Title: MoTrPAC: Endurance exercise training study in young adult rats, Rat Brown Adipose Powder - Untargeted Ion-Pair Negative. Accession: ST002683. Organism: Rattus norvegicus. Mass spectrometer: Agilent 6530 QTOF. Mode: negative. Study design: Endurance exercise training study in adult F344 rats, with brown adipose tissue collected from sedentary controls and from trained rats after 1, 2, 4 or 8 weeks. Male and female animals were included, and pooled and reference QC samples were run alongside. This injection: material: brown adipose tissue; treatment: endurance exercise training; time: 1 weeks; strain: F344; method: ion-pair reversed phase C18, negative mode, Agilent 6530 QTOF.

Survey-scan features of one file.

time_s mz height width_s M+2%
865 1064.004 3.2e3 27 -
865 1052.001 3.1e3 39 -
865 1042.002 3.1e3 30 -
865 1084.014 3.1e3 24 -
865 1023.999 3.0e3 24 -
865 985.998 3.0e3 29 -
865 1018.272 2.8e3 6 -
865 951.995 2.6e3 31 -
865 925.997 2.4e3 27 -
865 970.004 2.4e3 40 -
865 923.997 2.2e3 33 -
866 948.236 1.0e4 7 18
866 976.941 7.0e3 9 -
866 503.296 5.6e3 5 -
866 309.142 5.4e3 11 -
866 544.259 4.0e3 27 -
866 970.217 4.0e3 7 -
866 494.277 3.9e3 14 -
866 1184.014 3.9e3 38 94
866 1126.008 3.1e3 33 -
866 984.979 2.6e3 15 -
867 520.267 1.1e4 5 -
867 891.963 9.5e3 10 25
867 1146.884 4.9e3 12 -
867 1078.005 3.5e3 22 -
867 1178.014 3.5e3 33 -
867 1148.009 3.4e3 27 -
867 1106.006 3.3e3 27 -
867 1144.013 3.3e3 31 -
867 251.192 3.2e3 4 -
867 1122.012 3.2e3 41 -
867 1192.012 3.1e3 30 -
867 1190.014 3.1e3 37 -
867 390.295 2.2e3 26 -
868 503.361 8.2e3 6 -
868 617.271 6.7e3 6 26
868 787.218 6.4e3 8 22
868 702.245 5.8e3 7 -
868 872.193 5.6e3 7 22
868 595.290 4.6e3 7 -
868 957.167 4.3e3 8 -
868 1127.113 4.3e3 8 -
868 1042.140 4.0e3 8 32
868 379.141 3.7e3 8 -
868 328.185 3.3e3 27 -
868 1094.010 3.3e3 39 -
868 494.311 3.2e3 32 -
868 1025.993 2.9e3 6 -
868 998.998 2.2e3 14 -
869 1174.007 3.3e3 25 -
869 1154.009 3.3e3 27 -
869 354.210 2.7e3 8 -
869 955.999 2.5e3 30 -
869 967.995 2.4e3 30 -
870 794.922 4.2e3 4 -
870 472.320 3.6e3 5 -
870 1005.991 3.1e3 11 -
870 1013.992 2.8e3 8 -
870 999.995 2.3e3 14 -
871 1081.992 3.0e3 8 -
872 1044.292 9.6e3 7 15
872 388.231 8.2e3 5 -
872 489.348 3.9e3 10 -
872 1066.272 3.3e3 5 -
872 1143.999 2.6e3 11 -
873 564.293 7.8e3 5 -
873 291.186 3.3e3 4 -
874 611.358 6.8e3 5 -
874 283.231 4.0e3 6 -
876 1160.919 3.1e3 13 -
876 573.359 2.3e3 5 -
876 1096.010 2.2e3 11 -
877 1028.010 2.4e3 10 -
877 1176.023 2.4e3 7 -
878 745.453 1.1e4 3 -
878 279.158 9.8e3 7 -
878 505.335 8.0e3 6 -
878 482.117 6.8e3 8 -
878 316.915 3.3e3 8 -
878 374.157 3.0e3 8 -
878 737.037 2.8e3 7 -
878 688.208 2.8e3 6 -
878 602.322 2.4e3 6 -
878 283.258 2.4e3 8 -
879 979.998 1.0e4 8 -
879 905.994 8.1e3 8 -
879 557.417 7.0e3 6 -
879 983.980 6.2e3 8 -
879 611.367 6.0e3 6 -
879 652.070 4.0e3 8 -
879 561.349 3.8e3 7 -
879 986.215 2.9e3 5 -
879 570.309 2.9e3 26 77
879 732.291 2.8e3 7 -
879 554.443 2.7e3 5 -
879 937.381 2.5e3 5 -
880 990.973 5.6e3 8 28
880 1070.192 5.4e3 8 -
880 323.162 4.9e3 8 -
880 63.991 3.3e3 42 -
880 569.264 2.6e3 7 -
881 353.192 1.0e4 5 -
881 680.251 4.6e3 5 -
881 1155.167 4.0e3 8 26
882 393.165 1.1e4 8 -
882 821.019 1.1e4 8 -
882 1000.283 1.1e4 6 -
882 808.581 9.0e3 8 -
882 900.240 8.8e3 8 21
882 985.218 7.3e3 8 -
882 824.540 6.0e3 8 -
882 1020.312 4.0e3 6 -
882 1064.441 3.8e3 7 31
882 494.323 3.6e3 7 -
882 489.356 3.2e3 8 -
882 979.468 2.6e3 7 -
882 653.070 2.6e3 7 -
882 752.482 2.4e3 7 -
883 555.286 3.5e3 6 -
883 280.153 2.6e3 5 -
883 483.115 2.5e3 8 -
884 643.277 8.8e3 3 -
884 401.891 4.2e3 8 -
884 328.191 3.8e3 8 -
884 730.605 3.1e3 8 -
884 554.289 2.5e3 11 -
886 706.278 4.7e3 6 -
886 542.303 2.2e3 13 -
887 653.247 5.6e3 4 -
887 656.832 4.6e3 5 -
887 316.921 3.9e3 6 -
887 826.787 3.3e3 5 -
887 1046.348 2.3e3 6 -
888 765.246 9.2e3 4 -
888 571.854 6.0e3 5 -
888 434.237 5.3e3 4 -
888 850.224 5.3e3 4 -
888 253.218 5.0e3 5 -
888 741.809 4.4e3 5 -
888 935.200 3.8e3 4 -
888 896.342 3.3e3 5 -
888 911.764 3.0e3 4 -
888 1020.178 2.3e3 4 -
889 544.277 1.2e4 4 -
889 557.427 5.8e3 6 -
889 920.027 4.0e3 12 -
889 231.944 3.3e3 6 -
889 829.295 3.2e3 6 -
889 570.331 2.8e3 8 -
889 494.333 2.8e3 19 -
889 546.297 2.7e3 6 -
890 665.095 1.0e4 11 -
890 410.237 9.7e3 5 -
890 750.073 7.3e3 11 -
890 496.312 5.4e3 17 -
890 694.235 3.9e3 4 -
890 1005.007 3.4e3 10 -
890 554.303 2.6e3 12 -
890 606.274 2.2e3 6 -
890 659.344 2.2e3 11 -
891 663.293 9.3e3 4 -
891 552.332 7.7e3 6 -
891 755.211 6.7e3 5 -
891 775.275 6.1e3 4 -
891 848.452 4.7e3 4 -
891 758.335 3.7e3 9 -
891 605.247 3.4e3 6 -
891 471.216 3.1e3 4 -
891 535.240 2.8e3 6 -
891 295.228 2.6e3 5 -
891 1018.405 2.6e3 4 -
891 637.360 2.3e3 12 -
891 388.180 2.3e3 8 -
892 826.471 9.5e3 5 16
892 670.234 9.4e3 5 -
892 407.188 7.7e3 10 -
892 651.377 6.5e3 9 22
892 557.385 6.0e3 5 -
892 645.308 5.8e3 4 -
892 673.357 5.7e3 9 -
892 653.300 4.9e3 8 -
892 860.255 4.6e3 6 -
892 840.189 4.1e3 5 -
892 843.314 3.6e3 10 -
892 592.303 3.4e3 6 -
892 933.432 3.2e3 4 -
892 1089.989 2.7e3 10 -
892 378.157 2.5e3 5 -
892 818.500 2.3e3 6 -
893 561.257 7.8e3 5 -
893 592.251 6.0e3 5 -
893 1019.611 4.2e3 4 -
893 660.350 3.6e3 6 -
893 998.289 3.0e3 8 -
893 402.261 2.2e3 6 -
894 751.276 1.2e4 6 -
894 836.253 8.7e3 6 -
894 531.347 6.7e3 5 -
894 929.494 6.4e3 6 -
894 646.234 5.2e3 5 -
894 835.050 4.8e3 11 -
894 566.331 4.7e3 5 -
894 496.142 3.9e3 11 -
894 1100.655 3.7e3 4 -
894 1014.471 3.4e3 6 -
894 225.186 3.3e3 6 -
894 297.244 3.2e3 8 -
894 802.469 3.1e3 6 -
894 1091.185 2.6e3 4 -
894 928.290 2.6e3 9 -
894 588.314 2.5e3 4 -
894 1099.451 2.4e3 4 -
894 824.454 2.2e3 4 -
895 639.413 2.8e3 5 -
895 132.924 2.7e3 32 -
895 467.310 2.6e3 4 -
896 303.233 6.7e3 5 -
896 892.516 5.8e3 5 -
896 573.321 5.8e3 5 -
896 850.470 5.6e3 4 -
896 694.234 5.6e3 5 -
896 835.512 4.6e3 4 -
896 367.216 4.0e3 5 -
896 779.210 4.0e3 10 -
896 506.347 3.7e3 4 -
896 581.120 3.7e3 11 -
896 412.163 3.7e3 10 -
896 435.212 3.5e3 5 -
896 872.452 3.0e3 5 -
896 884.255 2.9e3 4 -
896 509.323 2.2e3 6 -
897 972.371 1.0e4 6 26
897 1002.320 8.8e3 7 -
897 811.515 8.3e3 4 -
897 714.298 6.7e3 6 -
897 1026.320 5.3e3 6 -
897 833.496 3.9e3 4 -
897 740.256 3.5e3 6 -
897 825.233 3.1e3 6 -
897 706.284 3.0e3 6 -
897 799.274 2.9e3 7 -
897 977.491 2.3e3 4 -
898 482.348 7.0e3 6 -
898 485.324 4.8e3 5 -
898 953.493 4.8e3 6 -
898 1067.615 3.8e3 3 -
898 205.083 3.4e3 5 -
898 1038.471 2.9e3 4 -
898 422.327 2.8e3 5 -
898 1010.607 2.8e3 4 -
898 411.242 2.6e3 5 -
898 161.093 2.6e3 6 -
898 567.327 2.4e3 4 -
898 1172.653 2.2e3 3 -
899 775.275 1.2e4 5 -
899 860.252 1.1e4 5 -
899 526.292 1.1e4 6 -
899 1148.651 9.7e3 5 32
899 670.233 9.6e3 5 -
899 945.231 6.4e3 5 -
899 687.324 6.0e3 5 -
899 1128.586 5.9e3 4 -
899 755.210 5.5e3 6 -
899 684.349 5.0e3 5 -
899 986.607 4.0e3 5 -
899 1001.561 3.8e3 4 -
899 1030.208 3.7e3 6 -
899 446.289 2.4e3 5 -
899 1113.630 2.3e3 5 -
900 741.245 9.8e3 5 -
900 1114.623 7.9e3 4 -
900 826.222 5.7e3 4 -
901 1019.610 8.6e3 4 30
901 655.421 8.4e3 5 -
901 1090.620 8.3e3 5 27
901 543.306 7.1e3 5 -
901 557.361 6.7e3 6 -
901 653.292 6.2e3 5 -
901 1175.601 4.6e3 4 -
901 540.332 4.2e3 6 -
901 620.357 4.0e3 4 -
901 1104.585 3.2e3 8 -
901 911.203 3.1e3 5 -
901 970.351 3.0e3 6 -
901 1074.317 3.0e3 9 -
901 546.285 2.3e3 6 -
902 663.324 1.2e4 5 -
902 561.256 1.2e4 6 -
902 995.610 1.2e4 4 -
902 660.350 1.0e4 5 -
902 844.516 5.7e3 6 -
902 558.289 5.3e3 6 -
902 1080.588 5.1e3 5 -
902 646.233 5.0e3 5 -
902 1097.678 4.0e3 4 -
902 731.210 3.8e3 8 -
902 1165.566 2.3e3 5 -
903 1185.630 1.2e4 5 23
903 921.231 1.0e4 7 12
903 1006.208 6.9e3 7 -
903 1091.186 4.8e3 8 -
903 504.310 4.5e3 5 -
903 830.501 4.3e3 6 -
904 603.405 1.1e4 12 -
904 858.532 5.7e3 6 23
904 271.228 4.3e3 6 -
904 447.215 3.6e3 5 -
904 349.206 3.6e3 7 -
904 1176.163 3.4e3 6 -
904 943.510 2.5e3 5 -
904 671.353 2.3e3 5 -
905 337.206 1.2e4 5 -
905 1050.319 1.1e4 8 -
905 424.178 8.3e3 12 -
905 496.232 6.7e3 8 -
905 433.236 6.3e3 7 -
905 1116.636 4.7e3 4 -
905 496.263 4.5e3 6 -
905 251.202 4.3e3 5 -
905 568.252 3.5e3 4 -
905 1072.302 2.7e3 8 -
906 767.261 1.1e4 4 9
906 852.237 6.2e3 5 -
906 937.215 5.4e3 5 -
906 679.307 4.6e3 6 -
906 1022.191 3.5e3 5 -
906 1107.169 3.0e3 5 -
906 472.304 2.6e3 5 -
907 631.337 1.1e4 6 -
907 647.321 6.0e3 4 -
907 628.362 5.8e3 5 -
907 567.291 4.0e3 5 -
907 611.272 3.9e3 5 -
908 307.195 6.7e3 5 -
908 680.364 4.4e3 5 -
908 639.328 3.9e3 6 -
908 834.533 3.1e3 7 28
908 765.470 2.9e3 5 -
908 1076.654 2.8e3 8 -
908 569.322 2.6e3 7 -
909 897.232 9.9e3 6 11
909 982.210 6.9e3 6 -
909 573.423 5.7e3 5 -
909 1067.188 5.2e3 6 -
909 1052.654 4.8e3 4 -
909 1152.165 3.8e3 5 -
909 457.402 2.9e3 4 -
909 1137.631 2.9e3 4 -
910 571.855 6.5e3 12 -
910 401.899 5.2e3 14 -
910 473.231 3.9e3 5 -
910 607.262 3.8e3 5 -
910 996.743 3.0e3 10 -
910 574.334 2.9e3 5 -
910 367.232 2.9e3 15 -
910 593.370 2.7e3 5 -
911 381.233 8.2e3 5 -
911 486.877 7.4e3 12 -
911 594.268 5.6e3 5 -
911 572.305 5.5e3 6 -
911 741.810 5.4e3 11 -
911 656.832 5.1e3 12 -
911 509.156 5.0e3 11 -
911 911.765 4.4e3 8 -
911 826.788 4.1e3 11 -
911 679.250 3.9e3 5 -
911 679.111 3.8e3 11 -
911 656.367 3.4e3 6 35
911 849.066 2.7e3 9 -
911 934.044 2.4e3 7 -
912 438.269 5.5e3 5 -
912 594.133 4.3e3 11 -
912 297.245 3.0e3 7 -
912 764.224 2.7e3 5 -
912 764.089 2.4e3 10 -
913 526.305 8.1e3 5 -
913 502.295 4.0e3 6 -
913 719.275 3.4e3 5 -
913 801.530 3.0e3 4 -
914 801.234 1.0e4 5 -
914 458.349 9.0e3 5 -
914 461.323 6.8e3 6 10
914 886.212 6.6e3 5 -
914 604.363 6.2e3 6 -
914 923.653 5.6e3 4 -
914 971.190 5.1e3 5 -
914 549.321 5.0e3 7 -
914 1056.167 4.8e3 5 -
914 543.327 4.8e3 5 -
914 161.094 4.6e3 5 -
914 648.249 4.6e3 5 -
914 425.258 4.3e3 5 -
914 205.084 4.0e3 5 -
914 570.324 3.4e3 13 -
914 692.314 3.2e3 5 -
914 673.368 3.2e3 5 -
914 1141.144 3.2e3 5 -
914 733.228 3.2e3 4 -
914 1030.616 2.5e3 4 -
914 1008.632 2.3e3 4 -
